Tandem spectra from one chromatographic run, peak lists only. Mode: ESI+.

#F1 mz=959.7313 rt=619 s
- Top [over 70%]: 877.724
- Mid [10 to 30%]: 899.718,942.783
- Low [up to 10%]: 102.129,103.131,369.351,563.498,601.503,631.636,657.478,658.519,801.703,901.730,927.780,927.836,942.751,942.875

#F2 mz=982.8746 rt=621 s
- Top [over 70%]: 982.874
- Mid [10 to 30%]: 102.129,965.737
- Low [up to 10%]: 88.112,369.352,599.506,656.498,657.502,922.669,938.701,947.830,964.764,964.808,965.668,965.838

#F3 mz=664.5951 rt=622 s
- Top [over 70%]: 647.542
- High [30 to 70%]: 369.354,370.354,552.347,629.533
- Mid [10 to 30%]: 367.335,371.360,496.267,563.413,608.398,647.576,647.620,647.665
- Low [up to 10%]: 102.133,377.252,391.292,395.277,440.208,573.586,629.644,646.560,647.600

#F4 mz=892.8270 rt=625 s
- Top [over 70%]: 892.825
- Mid [10 to 30%]: 88.113,575.500,577.514,601.516,827.648,857.706
- Low [up to 10%]: 59.062,263.233,265.258,313.275,319.257,323.102,339.098,575.374,591.362,593.375,603.529,845.667,857.781,874.788,875.721

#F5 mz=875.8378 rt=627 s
- Top [over 70%]: 575.501,576.504,578.519,601.517,602.521
- High [30 to 70%]: 577.516,858.761
- Mid [10 to 30%]: 604.536
- Low [up to 10%]: 239.237,245.226,263.237,264.241,265.253,313.274,314.277,339.290,573.487,574.491,600.592,603.536,840.751,872.974

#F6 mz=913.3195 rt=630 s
- Top [over 70%]: 913.319
- Mid [10 to 30%]: 608.859,609.866,610.872,611.878
- Low [up to 10%]: 577.522,591.530,592.542,599.503,601.516,603.536,607.855,612.883,613.517,613.888,614.890,627.535,894.865,896.773,910.394

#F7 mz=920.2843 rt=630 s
- Top [over 70%]: 614.896,615.898
- High [30 to 70%]: 613.892
- Low [up to 10%]: 611.881,612.888,616.901,917.391

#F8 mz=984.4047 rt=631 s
- Top [over 70%]: 984.404
- Mid [10 to 30%]: 88.113
- Low [up to 10%]: 89.115,100.117,102.129,369.345,601.516,602.541,613.904,614.902,615.910,920.294,967.798

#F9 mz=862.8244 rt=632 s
- Top [over 70%]: 563.503,589.519
- High [30 to 70%]: 565.519,575.503,577.519,603.535
- Mid [10 to 30%]: 561.487
- Low [up to 10%]: 251.238,263.237,265.252,313.273,339.292,549.488,551.499,591.533,605.550,845.759,860.013

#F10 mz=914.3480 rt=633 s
- Top [over 70%]: 609.867,610.874,611.878,615.535,617.547
- High [30 to 70%]: 601.520,612.886
- Mid [10 to 30%]: 613.891,897.782
- Low [up to 10%]: 587.509,589.506,589.527,591.534,592.540,599.505,603.527,608.859,627.541,629.545,829.720,897.822,907.775

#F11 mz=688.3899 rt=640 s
- Top [over 70%]: 369.347
- High [30 to 70%]: 653.460,671.492
- Mid [10 to 30%]: 287.297,367.346,369.367,415.228,671.438
- Low [up to 10%]: 147.116,685.653,688.389

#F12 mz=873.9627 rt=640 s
- Top [over 70%]: 786.595
- High [30 to 70%]: 576.504,600.512
- Mid [10 to 30%]: 200.237,575.500
- Low [up to 10%]: 184.073,343.192,441.370,575.531,578.506,599.519,776.563,813.605,855.736,856.647,856.781

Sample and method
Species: Rattus norvegicus
Sample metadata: genotype: low capacity runner; method: reversed phase LC-QTOF; feeding state: Fed; time: 52 weeks of diet; material: plasma; treatment: ad libitum feeding
Project: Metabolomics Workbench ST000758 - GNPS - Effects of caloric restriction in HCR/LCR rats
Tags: Metabolomics Workbench, ST000758, MS analysis
Repository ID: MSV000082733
